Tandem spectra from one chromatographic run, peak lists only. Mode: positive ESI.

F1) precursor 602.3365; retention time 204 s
- tall, >50%: 408.3051 217.0150 602.3286 250.1769 482.2024
- medium, 10-50%: 585.4218 221.1757 195.0375 542.2072 221.1675 482.2249
- short, <10%: 71.0876 81.0166 542.3633

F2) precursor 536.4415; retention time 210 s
- tall, >50%: 478.3885 536.4397
- medium, 10-50%: 460.3790 281.0504 442.3672
- short, <10%: 503.1022 415.0288 59.0626 519.1426 414.3678 478.1919 326.9653 195.0352 147.0654 140.0706 299.0695 100.1128 164.0727 221.0845 176.0715 341.0151 253.0797

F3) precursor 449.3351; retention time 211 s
- tall, >50%: 59.0629
- medium, 10-50%: 255.0023 195.0361 195.0497
- short, <10%: 254.0858 365.1059 134.9830

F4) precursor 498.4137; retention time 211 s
- tall, >50%: 463.3785
- medium, 10-50%: 445.3655 498.4150 177.0912
- short, <10%: 427.3773 399.3654 417.3867 403.3383 461.9180 151.0732 372.9665 193.1292 139.0736 427.3600 438.3326 165.0876 263.1699 85.1007 207.1345

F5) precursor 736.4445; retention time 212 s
- tall, >50%: 736.4454
- medium, 10-50%: 637.3408 618.1871
- short, <10%: 581.2744 617.1810 353.1840 632.1541 676.2262 616.2056 676.2564 297.1265 616.1724 100.1121 676.1851 635.2834 615.2076 219.1718 581.3140 676.1121 676.2001 673.3186 581.2462

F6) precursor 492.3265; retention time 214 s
- tall, >50%: 475.2935 363.1667
- medium, 10-50%: 251.0443 307.1095 419.2401 419.2215 475.3242 100.1139
- short, <10%: 369.0166 307.1318 363.1898 143.1058 116.9672 83.0857 195.0289 475.3676 87.0675

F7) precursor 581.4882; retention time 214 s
- tall, >50%: 581.4889
- medium, 10-50%: 59.0637
- short, <10%: 501.3564 563.5243 545.4828 521.3981 563.4841 195.0314 527.4692 184.0750 481.3342 59.0745 546.4877 241.1306 207.1252 100.1088 125.0942

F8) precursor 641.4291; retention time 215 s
- tall, >50%: 219.1734
- medium, 10-50%: 582.3795 195.0355 565.0873 583.4177 458.3916 371.0510 389.0654 624.3997 361.2275 458.4115 581.3521 253.0854 448.3715 59.0617
- short, <10%: 565.3998 447.2844 624.5143 371.0310 448.3900 217.0144 361.2486

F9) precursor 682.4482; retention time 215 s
- tall, >50%: 682.4482
- medium, 10-50%: 622.1998 622.1692 637.3318 665.4194 665.4667 665.4380 585.4974 59.0613 609.3867 380.2434 637.3132
- short, <10%: 559.1602 505.1651 622.3137 553.3336 535.4307

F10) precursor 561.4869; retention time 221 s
- tall, >50%: 543.4723
- medium, 10-50%: 501.2464 525.4830 515.4782 195.0461 526.3397 501.1093 501.3367
- short, <10%: 419.3876 499.2155 378.0856 367.0802 137.1302 544.2606 543.5234 185.1380

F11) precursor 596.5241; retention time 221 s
- tall, >50%: 543.4742 561.4832
- medium, 10-50%: 579.4960 596.5166 525.4601
- short, <10%: 515.4742 389.3798 497.4617 195.0361 561.5551 321.2783 417.3700 281.2412 263.2331 401.3386 455.3881 507.4523 543.5425 579.2563 431.3908 191.1799 280.2405

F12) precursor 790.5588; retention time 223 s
- tall, >50%: 790.5554
- medium, 10-50%: 184.0729 772.5433
- short, <10%: 690.4700 650.4435 754.5173

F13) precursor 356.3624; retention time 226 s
- tall, >50%: 59.0626
- medium, 10-50%: 249.1878 253.1383 161.0984
- short, <10%: 298.3195 339.3354 133.0892 161.1061 100.1164 177.0913 149.0199

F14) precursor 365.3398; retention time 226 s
- tall, >50%: 365.3374
- medium, 10-50%: 109.1027 195.0407 346.9141 305.2492 171.1517
- short, <10%: 203.0581 59.0637

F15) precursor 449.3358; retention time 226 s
- tall, >50%: 59.0628 449.3362
- short, <10%: 417.3388 195.0368 116.9721 372.9870 114.9513 104.9926 389.2640 328.9647

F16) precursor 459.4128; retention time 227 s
- tall, >50%: 59.0640 338.9744
- medium, 10-50%: 371.1862 256.9584 302.2264 123.1186 339.2431 339.0040 397.0097 371.2039 195.0453 337.0696 177.1242
- short, <10%: 69.0428

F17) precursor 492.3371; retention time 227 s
- tall, >50%: 195.0355 475.2939
- medium, 10-50%: 363.1746 419.2320 492.3337 307.1046 251.0475 116.9659
- short, <10%: 100.1133 411.1158 134.9792 406.1560 369.0222 475.3802 404.9225

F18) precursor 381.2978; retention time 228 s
- tall, >50%: 381.2948
- medium, 10-50%: 238.9970 260.9604
- short, <10%: 172.9402 363.3314 237.0799 233.0746 200.9682 320.9857 59.0634 303.9789 214.9503 154.9357 260.9873

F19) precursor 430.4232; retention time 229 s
- tall, >50%: 395.3864
- medium, 10-50%: 377.3779 359.3629 430.4229
- short, <10%: 311.2919 199.1694 153.1293 261.2599 283.2641 177.1620 384.3248 57.0712 123.1168 205.1960 325.2992 121.1038 69.0714 209.1908 239.2697 85.1021 303.3040 372.0594

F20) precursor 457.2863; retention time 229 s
- tall, >50%: 457.2868 401.2243
- medium, 10-50%: 323.2253 396.9939 337.2462 314.9896 345.1688 397.2737 232.9820 289.0974 345.1543 355.2494 293.0063 337.2216
- short, <10%: 293.0541 250.9835 336.9775 336.1938 396.9680 353.0853 421.3192 399.3564

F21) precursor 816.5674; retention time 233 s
- tall, >50%: 816.5667
- medium, 10-50%: 798.5596 184.0735
- short, <10%: 799.5916 813.9737 716.4753 676.4550 185.0791

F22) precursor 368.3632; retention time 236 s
- tall, >50%: 59.0623 351.2316 310.0383
- medium, 10-50%: 149.0221 333.2013 221.0933 307.9767 310.3030 113.0552 60.0653 221.0744
- short, <10%: 149.0134 111.1136 100.1104

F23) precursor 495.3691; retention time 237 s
- tall, >50%: 477.3867 495.3737
- medium, 10-50%: 413.2581 59.0641 495.3622 341.3563 217.0109 445.3909 435.2797 374.9955
- short, <10%: 445.3739 385.3552 323.3438 445.3485 417.3854 347.3300 123.0885 477.4119 413.2831 83.0912 127.0779 57.0739

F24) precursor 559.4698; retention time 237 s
- tall, >50%: 541.4466
- medium, 10-50%: 541.4786 523.4407
- short, <10%: 59.0602

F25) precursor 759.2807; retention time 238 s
- tall, >50%: 371.0606 759.2701 184.0728
- medium, 10-50%: 565.0842 195.0318 741.5360 371.0391 184.0899 655.1302
- short, <10%: 600.4009 616.1563 504.1418 503.1283 281.0504 429.0868 565.0544 59.0618 430.0836 341.0148 328.9984 201.0440 697.3474

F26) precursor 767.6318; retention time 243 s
- tall, >50%: 483.3515 767.6353
- medium, 10-50%: 750.6091
- short, <10%: 175.1326 233.1740 750.3874 117.0922 291.2151 349.2607 750.4123 750.3484 59.0523 251.1946 173.1196 465.3269 584.5097

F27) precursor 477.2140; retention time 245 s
- tall, >50%: 435.1675 229.0018
- medium, 10-50%: 477.2151 183.0408 165.0322
- short, <10%: 379.1048 117.0116 445.3669 147.0253 379.1197 417.0476 183.0596 372.9456 417.1514 442.3237 234.8825 271.0496 82.9901 59.0613 59.0694 195.0295 135.0257

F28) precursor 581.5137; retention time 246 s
- tall, >50%: 581.5126
- medium, 10-50%: 195.0340 184.0736 563.4916 545.4832 545.5162 521.2894
- short, <10%: 499.1811 469.3573 387.1516 209.1325 523.3718 461.3272 185.0777 546.3422 527.4803 527.5104 521.3817 321.2324 59.0611 263.2334 435.4023

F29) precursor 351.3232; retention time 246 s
- tall, >50%: 351.3281 333.3287
- medium, 10-50%: 109.0952 232.9810 148.8878 189.1658
- short, <10%: 165.1243 128.9518 121.0972

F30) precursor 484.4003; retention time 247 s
- tall, >50%: 484.3949
- short, <10%: 449.3979 323.2171 389.3356 100.1104 467.3590 424.2673 424.2877 83.0912

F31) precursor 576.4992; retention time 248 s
- tall, >50%: 559.4723 576.4944 279.2307
- medium, 10-50%: 523.4542
- short, <10%: 541.4570 439.4433 438.4466 559.4299 559.5306 279.2621 541.4376 95.0856 447.3502 541.4777 517.3399 402.4165 523.4210 429.3523 421.4290 467.4430 375.3230 475.3946

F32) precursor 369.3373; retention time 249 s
- tall, >50%: 324.3186 324.3287
- medium, 10-50%: 204.9856 85.0654 291.1533 59.0624 352.2107
- short, <10%: 309.1422 69.0725

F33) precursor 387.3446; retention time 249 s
- tall, >50%: 369.3275 387.3440 369.3557
- medium, 10-50%: 193.0195 283.0058 195.0393 161.1318 327.9628 59.0634 71.0851 85.0643 97.1149 134.9769
- short, <10%: 195.0302 85.0732 222.9304 193.0518

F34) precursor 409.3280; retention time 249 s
- tall, >50%: 149.0231 392.2848 150.0261 409.3288
- medium, 10-50%: 167.0354
- short, <10%: 168.0342 280.1601 262.1510 279.1591 114.1334 113.1322 71.0871 57.0712 320.9554 261.1516 195.0380 72.0913 151.1497 59.0643 122.0309

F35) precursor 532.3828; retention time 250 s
- tall, >50%: 532.3826 313.2791 515.3456 259.1541
- medium, 10-50%: 370.3174 195.0414 515.3231 497.3712 473.2603 403.1929
- short, <10%: 129.0481 69.0702 135.1139

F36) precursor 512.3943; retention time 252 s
- tall, >50%: 512.3911
- medium, 10-50%: 155.0704 495.3491 191.0747 417.3327 165.0621 327.1940 209.0816 191.1045 421.3566
- short, <10%: 133.0905 181.0882 495.3876 452.0106 195.1014 327.1822 477.3738 459.3268 459.3631 203.1035 193.0831 409.3370

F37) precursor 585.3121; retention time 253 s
- tall, >50%: 195.0359
- medium, 10-50%: 585.3082 116.9666
- short, <10%: 134.9840 391.0779 464.9822 473.3597 152.9901 197.0450 177.1021 567.4205

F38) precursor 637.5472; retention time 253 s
- tall, >50%: 637.5409 581.2463
- medium, 10-50%: 59.0622 525.1879 601.4805 599.8167 577.4370 517.2838
- short, <10%: 337.0216 577.3480 525.1642 195.0324 396.4003 601.4407 577.3785 535.3516 497.8179 393.0845

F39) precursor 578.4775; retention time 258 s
- tall, >50%: 561.4858 578.4775
- medium, 10-50%: 479.3735 543.4732
- short, <10%: 419.3596 461.3639 525.4640 279.2344 431.3845 307.2244 83.0872 307.2582 449.3616 435.3331 280.2302 100.1127 509.2220 363.3045 153.0566 263.2391 449.3728 406.3831

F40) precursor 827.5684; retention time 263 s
- tall, >50%: 827.5707
- medium, 10-50%: 767.4641
- short, <10%: 184.0733 543.4046 633.1652 100.1136 664.3808 678.3962 616.1722 669.4785 809.6083 768.4348 745.4752 707.2568 809.5785 767.5234 304.0227 632.1753 542.3889 810.6201 617.1899 810.6572

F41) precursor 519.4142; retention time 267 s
- tall, >50%: 501.3612 519.4133
- medium, 10-50%: 177.0518 59.0631
- short, <10%: 195.0334 484.3778 347.2883 459.2531 111.0461

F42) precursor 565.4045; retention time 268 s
- tall, >50%: 371.0542
- medium, 10-50%: 565.4062 195.0358 329.0082
- short, <10%: 485.3351 427.3016 310.9987 353.0563 116.9708 283.2097 268.9456 223.1499 361.2528 197.1344 295.0058 157.0967 361.2688 424.4029 173.1377 286.9587

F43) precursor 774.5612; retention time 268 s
- tall, >50%: 774.5538
- medium, 10-50%: 756.5536 184.0730
- short, <10%: 351.2166 654.1469 772.0714 186.0785

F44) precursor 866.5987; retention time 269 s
- tall, >50%: 866.5891
- medium, 10-50%: 184.0727 848.5572
- short, <10%: 848.5945 599.4340 813.5951 807.5173 795.5576 599.4564 795.5967 848.6645 814.4648 672.4969 863.7959 849.6001 830.6005 291.2165 813.5548 813.6313 811.6036

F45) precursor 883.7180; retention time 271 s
- tall, >50%: 599.4362 883.7177
- medium, 10-50%: 866.6908
- short, <10%: 175.1331 233.1756 291.2169 117.0911 349.2591 407.3025 465.3442 59.0516

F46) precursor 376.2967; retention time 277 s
- tall, >50%: 376.2913 341.3021
- medium, 10-50%: 256.9620 359.3138 267.2668 374.2749 341.3242 209.1813 274.9742 359.3006 341.2632 359.3470
- short, <10%: 314.9799 100.1233 249.2602 109.0990 182.1962 315.9846 137.1359 224.1382 98.9764 182.1676

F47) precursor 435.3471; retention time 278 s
- tall, >50%: 435.3438
- medium, 10-50%: 153.0536 417.3315 309.2070
- short, <10%: 337.2382 295.1920 351.2483 323.2213 379.2797 281.1721 347.2571 125.0598 235.1679 179.1061 305.2142 418.1604 365.2603 225.1099 375.3301 165.0895 249.1481 239.1270

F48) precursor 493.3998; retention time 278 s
- tall, >50%: 59.0623
- medium, 10-50%: 476.2957 433.0244 364.1681 239.0002 420.2272 307.1067 433.0020 195.0332
- short, <10%: 364.1800 116.9777 420.2475

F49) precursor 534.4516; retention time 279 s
- tall, >50%: 435.3416 195.0352 534.4512
- medium, 10-50%: 196.0392 100.1137 474.2578 197.0444 295.1949 397.0381 116.9698 376.2842 452.3801 452.3607
- short, <10%: 379.2762 323.2232 197.0300 394.3050 439.1039 117.9674 225.1144 451.3690 351.2487

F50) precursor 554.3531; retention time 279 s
- tall, >50%: 217.0166
- medium, 10-50%: 554.3472 371.1027 355.0709
- short, <10%: 281.0543 436.3180 223.0665 360.3263 266.9986 494.3539 478.3640 494.2813 207.0323 537.4282 341.0199 478.3328 73.0477 495.3423 169.0511

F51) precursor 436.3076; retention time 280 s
- tall, >50%: 419.1632 436.3141
- medium, 10-50%: 376.2886 419.3171
- short, <10%: 149.0229 374.2694 275.1645 418.3319 71.0870 127.1485 394.3058 363.0919 338.2355 231.0060 293.1757 374.3505 401.3405 418.1649 278.2645 310.2138 153.0547 376.3314

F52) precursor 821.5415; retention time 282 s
- tall, >50%: 786.4963 350.1700
- medium, 10-50%: 568.3337 627.2925 804.5208 219.1742 761.4905
- short, <10%: 184.0701 638.4736 761.4264 602.3281 702.4404 655.4042 762.5192 385.1530 603.3297 762.4786 760.5018 730.4509 663.4896 266.1159 483.3370

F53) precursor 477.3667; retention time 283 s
- tall, >50%: 417.1591 335.1778 361.0969
- medium, 10-50%: 279.1149 271.2055 223.0519 305.0337 215.1427
- short, <10%: 243.1740 213.1638 159.0805 193.0413 57.0726 241.0618 147.1170 205.0414 297.1251 147.0199 343.0867 281.1301 287.0243 418.1629

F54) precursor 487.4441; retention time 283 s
- tall, >50%: 470.4214 487.4459 270.2465 59.0622
- medium, 10-50%: 469.3733 427.0105 270.2285 195.0348 237.0879
- short, <10%: 427.2589 469.3473 223.0677

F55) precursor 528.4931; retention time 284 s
- tall, >50%: 59.0632
- medium, 10-50%: 511.3584 479.3824 455.3226 419.3484 100.1154 511.3874 270.2442
- short, <10%: 510.4016 470.4296 89.0605 328.2099 221.2439 153.0507 109.1022 468.2191 461.3701

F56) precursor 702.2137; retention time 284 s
- tall, >50%: 702.2213 355.0697 429.0880 445.1213 371.0933 341.0175
- medium, 10-50%: 371.1118 281.0540 667.1764 267.0007 207.0328 223.0638 644.2914 297.0831
- short, <10%: 643.2884 415.0368 537.9238 299.0634 73.0468 315.0955 353.9295 223.0735

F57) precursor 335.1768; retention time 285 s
- tall, >50%: 335.1778
- medium, 10-50%: 271.2031 243.1743 283.1551 279.1096 223.0453
- short, <10%: 159.0742 57.0721 175.0320 129.0697 279.0971 277.1271 155.0886 256.9717 197.1243 131.1003 223.0599 213.1621 201.1663 185.1351 157.0987 200.1201

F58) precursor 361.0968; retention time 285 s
- tall, >50%: 361.0981
- medium, 10-50%: 305.0293 301.0479 240.9873 223.0497 229.0045
- short, <10%: 215.1378 301.0148 163.0719 287.0330 91.0561 215.1521 205.0390 119.0881 180.9772 256.9389 227.0870 120.0892 147.0172 268.2972 159.0800 91.0689

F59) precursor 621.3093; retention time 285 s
- tall, >50%: 621.3068
- medium, 10-50%: 509.1835 565.2458 453.1214
- short, <10%: 223.0514 335.1763 279.1138 271.2038 433.1535 215.1418 397.0596 297.1243 241.0631 243.1748 377.0918 619.3187 205.0416 213.1640 241.1964 159.0799 321.0293 147.1169

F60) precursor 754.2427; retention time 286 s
- tall, >50%: 754.2523
- medium, 10-50%: 650.3215 621.3190
- short, <10%: 694.3856 621.2888 694.3503 644.3145 59.0646 116.1085 694.3261 671.1500 134.1134 698.1636 545.3344

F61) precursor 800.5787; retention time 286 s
- tall, >50%: 800.5704 782.5598
- medium, 10-50%: 184.0729 621.2976
- short, <10%: 638.3408 641.5084 643.2922 782.4671 180.1090 565.2361 641.4875 621.3347 341.2977 764.4931 163.1400

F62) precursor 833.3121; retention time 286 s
- tall, >50%: 639.1589 770.5191 648.3148
- medium, 10-50%: 770.4835 417.1744 417.1457 816.5151 773.3690 816.4849 799.5714 552.3438 195.1232 760.4557
- short, <10%: 592.2535 184.0839 213.0663 213.1137 212.9386 643.2832 379.1606 355.0755

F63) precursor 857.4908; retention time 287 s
- tall, >50%: 237.0827
- medium, 10-50%: 195.0353
- short, <10%: 797.4230 857.4872 116.9677 184.0741 643.2671 275.0938 579.2939 662.5505

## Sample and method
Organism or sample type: Homo sapiens
Material: blood plasma
Method: QTOF positive mode
Treatment: electroconvulsive therapy
Clinical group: treatment-resistant depression
Time: baseline before first ECT
Data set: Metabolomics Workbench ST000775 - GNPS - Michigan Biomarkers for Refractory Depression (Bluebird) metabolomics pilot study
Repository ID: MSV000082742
